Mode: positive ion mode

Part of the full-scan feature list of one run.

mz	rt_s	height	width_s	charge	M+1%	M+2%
510.500	863	2.0e1	7	-	-	-
186.976	864	3.7e1	12	-	-	-
223.981	864	2.5e1	4	-	-	-
537.179	864	2.2e1	3	-	-	-
562.508	864	1.6e1	6	-	-	-
541.175	864	5.9e1	17	-	-	-
540.414	864	1.5e1	3	-	-	-
541.184	865	7.0e1	7	-	-	-
143.954	865	5.2e1	4	-	-	-
580.552	865	2.0e1	5	-	-	-
165.983	865	1.9e1	7	-	-	-
634.640	865	1.8e1	6	-	-	-
494.461	865	1.8e1	8	-	-	-
449.254	865	3.0e1	7	-	-	-
270.589	865	2.4e1	5	-	-	-
355.268	865	2.1e1	4	-	-	-
506.239	866	6.6e1	4	-	-	-
144.973	866	1.4e1	4	-	-	-
639.113	866	2.0e1	5	-	-	-
241.879	866	2.0e1	10	-	-	-
590.544	866	1.9e1	8	-	-	-
543.186	867	1.9e1	4	-	-	-
641.104	867	1.4e1	4	-	-	-
399.295	867	3.2e1	3	-	-	-
508.472	867	1.9e1	6	-	-	-
478.440	867	1.9e1	5	-	-	-
507.247	868	7.7e1	9	1	42	-
506.247	868	7.2e1	5	-	-	-
492.431	868	2.0e1	4	-	-	-
554.558	868	1.5e1	5	-	-	-
540.181	868	3.1e1	17	-	-	-
466.257	869	7.6e1	8	1	47	-
448.244	869	7.5e1	8	1	41	-
527.219	869	3.3e1	7	-	-	-
482.459	869	2.2e1	7	-	-	-
142.984	869	2.1e1	4	-	-	-
592.563	869	2.1e1	6	-	-	-
113.011	869	2.9e1	17	-	-	-
290.598	869	1.5e1	3	-	-	-
482.450	870	1.8e1	6	-	-	-
538.519	870	2.6e1	10	-	-	-
987.498	870	1.5e1	4	-	-	-
646.613	871	2.2e1	5	-	-	-
636.620	871	1.9e1	5	-	-	-
648.622	871	1.6e1	6	-	-	-
302.976	871	3.0e1	7	-	-	-
223.982	871	2.8e1	9	1	22	-
622.605	871	1.7e1	5	-	-	-
378.341	871	1.5e1	3	-	-	-
592.574	872	2.8e1	3	-	-	-
596.592	872	1.7e1	7	-	-	-
537.170	872	1.7e1	5	-	-	-
338.321	872	1.6e1	6	-	-	-
483.259	872	2.9e1	8	-	-	-
399.287	872	2.0e1	4	-	-	-
518.464	872	1.5e1	4	-	-	-
521.465	872	1.4e1	5	-	-	-
564.532	873	2.4e1	5	-	-	-
496.468	873	2.3e1	12	-	-	-
568.562	873	2.1e1	4	-	-	-
536.489	873	1.7e1	4	-	-	-
165.989	873	1.5e1	4	-	-	-
467.267	873	5.6e1	8	-	-	-
508.471	873	2.8e1	5	-	-	-
548.493	873	2.3e1	5	-	-	-
639.104	873	1.7e1	5	-	-	-
504.439	874	2.1e1	7	-	-	-
243.874	874	3.8e1	5	-	-	-
560.504	874	1.9e1	3	-	-	-
648.616	874	1.5e1	5	-	-	-
506.251	875	7.8e1	5	-	-	-
480.441	875	4.1e1	19	-	-	-
112.516	875	2.8e1	4	-	-	-
618.573	875	2.5e1	3	-	-	-
578.543	875	2.4e1	7	-	-	-
516.440	875	1.7e1	15	-	-	-
506.241	876	7.7e1	12	-	-	-
182.958	876	4.8e1	13	-	-	-
314.266	876	3.8e1	5	-	-	-
537.176	876	2.9e1	5	-	-	-
165.986	876	1.5e1	8	-	-	-
270.087	876	6.7e1	20	-	-	-
553.538	876	1.6e1	6	-	-	-
541.179	877	7.9e1	12	-	-	-
243.877	877	5.3e1	5	-	-	-
470.458	877	1.7e1	9	-	-	-
607.154	877	1.7e1	4	-	-	-
558.478	877	1.7e1	5	-	-	-
610.605	878	2.1e1	5	-	-	-
270.092	878	5.7e1	8	-	-	-
485.274	878	3.4e1	9	-	-	-
157.078	878	2.7e1	16	-	-	-
965.531	878	1.7e1	5	-	-	-
622.597	879	2.3e1	3	-	-	-
987.496	879	1.8e1	10	-	-	-
544.460	879	1.6e1	2	-	-	-
542.173	879	2.3e1	6	-	-	-
466.416	880	3.2e1	7	-	-	-
524.502	880	2.7e1	6	-	-	-
144.975	880	1.9e1	8	-	-	-
636.268	880	3.6e1	4	-	-	-
727.258	880	1.6e1	4	-	-	-
536.169	880	1.4e1	7	-	-	-
639.290	881	6.8e1	3	-	-	-
468.438	881	3.2e1	5	-	-	-
543.187	881	2.5e1	11	-	-	-
668.342	881	2.2e1	5	-	-	-
368.118	881	1.8e1	5	-	-	-
448.239	881	6.2e1	8	-	-	-
141.972	881	5.1e1	4	-	-	-
574.506	881	2.0e1	6	-	-	-
508.249	882	3.4e1	9	-	-	-
546.490	882	2.9e1	9	-	-	-
639.101	882	2.5e1	8	-	-	-
648.615	882	2.5e1	4	-	-	-
484.471	882	2.0e1	8	-	-	-
354.329	882	1.6e1	7	-	-	-
554.538	882	2.5e1	4	-	-	-
989.507	882	2.2e1	4	-	-	-
565.526	883	1.4e1	4	-	-	-
530.454	883	1.5e1	4	-	-	-
520.477	884	3.6e1	5	-	-	-
482.452	884	3.0e1	5	-	-	-
590.550	884	2.7e1	13	-	-	-
485.269	884	2.7e1	5	-	-	-
492.441	884	2.6e1	5	-	-	-
636.624	884	2.0e1	4	-	-	-
578.177	884	2.0e1	8	-	-	-
507.458	884	1.9e1	5	-	-	-
580.179	884	1.5e1	10	-	-	-
541.186	884	7.7e1	10	-	-	-
182.956	884	4.1e1	13	-	-	-
608.599	884	3.0e1	5	-	-	-
576.535	884	2.7e1	5	-	-	-
634.609	884	2.1e1	5	-	-	-
290.602	884	2.1e1	8	-	-	-
496.476	885	3.4e1	10	-	-	-
620.588	885	3.0e1	3	-	-	-
540.174	885	2.8e1	5	-	-	-
602.544	885	2.1e1	5	-	-	-
603.553	885	1.6e1	5	-	-	-
687.124	885	1.5e1	6	-	-	-
561.506	885	1.4e1	5	-	-	-
534.490	885	3.7e1	5	-	-	-
527.226	885	3.2e1	5	-	-	-
145.951	885	3.0e1	24	-	-	-
512.506	885	2.1e1	3	-	-	-
646.605	885	1.9e1	9	-	-	-
630.578	885	1.5e1	4	-	-	-
140.992	886	5.0e1	8	-	-	-
223.985	886	3.4e1	6	-	-	-
494.467	886	3.3e1	5	-	-	-
157.077	886	3.3e1	8	-	-	-
604.565	886	2.8e1	9	-	-	-
186.975	886	2.7e1	9	-	-	-
605.565	886	2.1e1	5	-	-	-
619.589	886	1.8e1	6	-	-	-
549.500	886	1.7e1	7	-	-	-
594.577	886	3.6e1	8	-	-	-
245.873	886	2.5e1	9	-	-	-
650.639	886	2.0e1	4	-	-	-
621.592	886	1.9e1	5	-	-	-
539.179	887	7.7e1	6	-	-	-
508.472	887	3.8e1	12	-	-	-
494.447	887	3.7e1	7	-	-	-
449.249	887	3.5e1	5	-	-	-
562.523	887	2.7e1	8	-	-	-
490.427	887	1.7e1	5	-	-	-
622.605	887	2.6e1	6	-	-	-
476.414	887	1.4e1	3	-	-	-
243.878	888	5.4e1	5	-	-	-
101.067	888	3.1e1	9	-	-	-
564.537	888	4.2e1	11	-	-	-
540.179	888	2.0e1	4	-	-	-
523.483	888	1.9e1	8	-	-	-
578.548	889	3.6e1	7	-	-	-
223.984	889	3.5e1	3	1	17	-
115.959	889	2.0e1	4	-	-	-
551.519	889	1.8e1	5	-	-	-
637.633	889	1.5e1	5	-	-	-
302.972	889	3.0e1	9	-	-	-
558.490	889	2.1e1	4	-	-	-
506.458	890	4.0e1	7	-	-	-
602.550	890	2.7e1	3	-	-	-
672.615	890	1.7e1	4	-	-	-
640.571	890	1.5e1	5	-	-	-
596.594	890	2.8e1	6	-	-	-
518.450	890	2.7e1	8	-	-	-
376.302	890	2.3e1	7	-	-	-
456.446	890	2.0e1	7	-	-	-
572.499	890	2.0e1	4	-	-	-
678.671	890	1.7e1	6	-	-	-
541.182	891	5.3e1	5	1	30	-
140.990	891	4.2e1	3	-	-	-
478.425	891	2.3e1	6	-	-	-
644.597	891	1.9e1	4	-	-	-
661.627	891	1.5e1	7	-	-	-
538.510	891	4.3e1	5	-	-	-
522.490	891	3.4e1	6	-	-	-
526.509	891	3.2e1	5	-	-	-
144.983	891	2.0e1	5	-	-	-
528.535	891	1.6e1	8	-	-	-
524.496	892	4.1e1	5	-	-	-
352.172	892	3.8e1	4	-	-	-
604.568	892	3.3e1	4	-	-	-
560.505	892	3.2e1	6	-	-	-
581.569	892	1.9e1	6	-	-	-
566.539	892	4.2e1	8	-	-	-
508.252	892	4.1e1	4	-	-	-
600.524	892	1.9e1	4	-	-	-
628.557	892	1.6e1	4	-	-	-
692.681	892	1.5e1	5	-	-	-
182.959	893	5.6e1	8	-	-	-
520.479	893	4.3e1	4	1	52	102
448.244	893	3.2e1	4	-	-	-
565.531	893	2.3e1	9	-	-	-
142.988	893	2.1e1	5	-	-	-
609.587	893	1.6e1	4	-	-	-
354.164	893	1.5e1	5	-	-	-
550.517	893	5.0e1	14	-	-	-
620.604	893	4.3e1	6	-	-	-
592.561	893	4.1e1	10	-	-	-
449.246	893	2.3e1	4	-	-	-
553.533	893	1.9e1	6	-	-	-
508.479	894	4.7e1	7	-	-	-
634.610	894	4.2e1	7	-	-	-
576.524	894	3.7e1	7	-	-	-
574.518	894	3.3e1	7	-	-	-
635.602	894	2.0e1	6	-	-	-
558.475	894	1.9e1	4	-	-	-
691.438	894	1.4e1	6	-	-	-
539.176	894	4.1e1	6	-	-	-
608.587	894	3.8e1	11	-	-	-
607.587	894	2.2e1	7	-	-	-
658.608	894	2.0e1	4	-	-	-
650.638	895	2.9e1	5	-	-	-
660.621	895	2.5e1	8	-	-	-
621.576	895	1.8e1	3	-	-	-
243.881	896	6.7e1	9	-	-	-
552.526	896	4.4e1	8	-	-	-
590.553	896	4.1e1	9	-	-	-
604.561	896	3.7e1	4	-	-	-
223.984	896	3.4e1	4	-	-	-
554.548	896	3.2e1	6	-	-	-
584.510	896	2.5e1	5	-	-	-
449.258	896	2.4e1	3	-	-	-
454.426	896	2.4e1	4	-	-	-
623.618	896	2.1e1	5	-	-	-
520.470	896	4.2e1	10	-	-	-
610.591	896	3.8e1	4	-	-	-
594.592	896	3.5e1	7	-	-	-
588.533	896	3.4e1	15	-	-	-
555.542	896	1.8e1	4	-	-	-
490.424	896	1.8e1	4	-	-	-
453.778	896	1.4e1	6	-	-	-
532.465	897	4.1e1	10	1	39	-
560.496	897	3.0e1	6	-	-	-
646.612	897	2.4e1	4	-	-	-
509.478	897	2.2e1	4	-	-	-
645.608	897	1.6e1	7	-	-	-
143.956	897	8.3e1	47	-	-	-
636.613	897	3.7e1	6	-	-	-
602.549	897	3.5e1	4	-	-	-
245.879	897	3.4e1	5	-	-	-
142.985	897	2.8e1	4	-	-	-
525.503	897	2.2e1	5	-	-	-
551.527	897	2.0e1	4	-	-	-
456.449	897	2.0e1	3	-	-	-
600.524	897	1.9e1	6	-	-	-
138.976	898	2.2e1	7	-	-	-
542.193	898	1.6e1	6	-	-	-
493.440	898	1.5e1	5	-	-	-
538.523	898	5.3e1	6	-	-	-
522.490	898	4.6e1	2	-	-	-
241.877	898	1.8e1	16	-	-	-
516.437	898	1.8e1	8	-	-	-
487.344	898	1.5e1	5	-	-	-
564.533	899	4.9e1	11	-	-	-
468.442	899	2.7e1	3	-	-	-
523.487	899	2.4e1	6	-	-	-
535.496	899	2.3e1	3	-	-	-
672.616	899	2.2e1	7	-	-	-
619.587	899	2.2e1	9	-	-	-
483.458	899	1.9e1	4	-	-	-
589.542	899	1.7e1	6	-	-	-
662.641	899	3.0e1	11	-	-	-
614.550	899	2.2e1	6	-	-	-
551.506	900	1.7e1	4	-	-	-
612.513	900	1.6e1	6	-	-	-
508.468	900	5.2e1	12	-	-	-
508.261	900	4.8e1	10	-	-	-
494.457	900	4.5e1	3	1	39	-
115.963	900	3.8e1	9	-	-	-
337.306	900	3.0e1	4	-	-	-
616.570	900	2.9e1	7	-	-	-
605.566	900	2.0e1	5	-	-	-
652.637	900	1.8e1	3	-	-	-
541.531	900	1.7e1	4	-	-	-
598.415	900	1.7e1	3	-	-	-
335.162	900	1.5e1	5	-	-	-
182.957	901	5.3e1	5	-	-	-
594.569	901	4.5e1	5	1	53	-
582.571	901	4.4e1	6	-	-	-
558.484	901	2.7e1	6	-	-	-
644.586	901	2.5e1	7	-	-	-
100.956	901	1.5e1	10	-	-	-
146.978	901	1.4e1	5	-	-	-
698.628	901	1.4e1	3	-	-	-
524.501	901	5.2e1	8	-	-	-
562.523	901	5.1e1	5	-	-	-
336.317	901	5.0e1	7	-	-	-
648.620	901	3.8e1	5	-	-	-
101.006	901	3.4e1	14	-	-	-
484.469	901	2.7e1	4	-	-	-
302.973	901	1.6e1	3	-	-	-
568.555	902	4.5e1	9	-	-	-
529.234	902	3.9e1	16	-	-	-
338.158	902	3.1e1	5	-	-	-
664.634	902	2.9e1	5	-	-	-
586.531	902	2.6e1	6	-	-	-
452.414	902	2.3e1	5	-	-	-
663.626	902	1.9e1	3	-	-	-
506.232	902	1.8e1	6	-	-	-
103.955	902	1.5e1	9	-	-	-
506.462	902	4.5e1	11	-	-	-
101.068	902	4.4e1	9	-	-	-
284.904	902	3.6e1	6	-	-	-
638.640	902	2.9e1	5	-	-	-
355.316	902	2.2e1	5	-	-	-
665.653	902	1.5e1	5	-	-	-
520.470	903	5.1e1	11	-	-	-
532.463	903	4.3e1	3	1	43	-
526.513	903	4.2e1	5	-	-	-
554.552	903	3.8e1	3	-	-	-
574.510	903	3.7e1	7	-	-	-
507.451	903	2.0e1	5	-	-	-
490.432	903	1.6e1	3	-	-	-
481.442	903	1.6e1	10	-	-	-
113.960	903	1.6e1	4	-	-	-
560.504	903	4.8e1	6	-	-	-
674.634	903	3.9e1	4	-	-	-
145.954	903	3.6e1	3	-	-	-
652.656	903	2.6e1	3	-	-	-
670.607	903	2.0e1	4	-	-	-
566.547	904	5.2e1	12	-	-	-
580.563	904	4.8e1	4	-	-	-
605.577	904	2.4e1	9	-	-	-
504.442	904	2.4e1	9	-	-	-
467.256	904	2.2e1	5	-	-	-
539.518	904	2.1e1	8	-	-	-
547.491	904	1.8e1	6	-	-	-
243.880	904	6.1e1	9	-	-	-
560.497	904	4.7e1	6	-	-	-
632.591	904	4.1e1	18	-	-	-
636.616	904	3.6e1	6	-	-	-
553.532	904	3.1e1	4	-	-	-
549.510	904	2.8e1	3	-	-	-
478.417	904	2.5e1	5	-	-	-
590.541	905	4.7e1	6	-	-	-
576.535	905	4.6e1	3	-	-	-
521.471	905	2.2e1	7	-	-	-
117.954	905	2.1e1	8	-	-	-
485.279	905	1.5e1	8	-	-	-
540.529	905	4.5e1	14	-	-	-
650.636	905	3.5e1	8	-	-	-
602.547	905	3.3e1	3	-	-	-
600.547	905	3.1e1	5	-	-	-
565.532	905	3.1e1	6	-	-	-
110.016	905	2.7e1	27	-	-	-
623.610	905	2.6e1	4	-	-	-
283.267	905	2.2e1	5	-	-	-
631.578	905	2.1e1	6	-	-	-
468.442	906	3.0e1	6	-	-	-
114.012	906	2.5e1	13	-	-	-
535.486	906	2.4e1	4	-	-	-
146.981	906	2.2e1	3	-	-	-
663.641	906	2.1e1	5	-	-	-
456.445	906	2.0e1	6	-	-	-
145.951	906	5.4e1	3	-	-	-
508.252	906	4.6e1	4	-	-	-
484.476	906	3.5e1	5	-	-	-
582.583	906	3.3e1	6	-	-	-
559.353	906	2.7e1	4	-	-	-
555.540	906	2.2e1	7	-	-	-
575.515	906	2.0e1	10	-	-	-
452.405	906	1.5e1	5	-	-	-
546.486	907	4.1e1	19	-	-	-
165.987	907	3.7e1	15	-	-	-
638.627	907	2.6e1	4	-	-	-
542.547	907	2.6e1	8	-	-	-
143.065	907	2.2e1	10	-	-	-
536.503	907	6.7e1	14	-	-	-
512.499	907	4.5e1	11	-	-	-
646.607	907	3.6e1	7	-	-	-
241.876	907	1.7e1	8	-	-	-
137.962	907	1.5e1	2	-	-	-
554.543	908	4.0e1	3	-	-	-
553.540	908	2.8e1	6	-	-	-
143.061	908	2.5e1	4	-	-	-
692.675	908	2.4e1	3	-	-	-
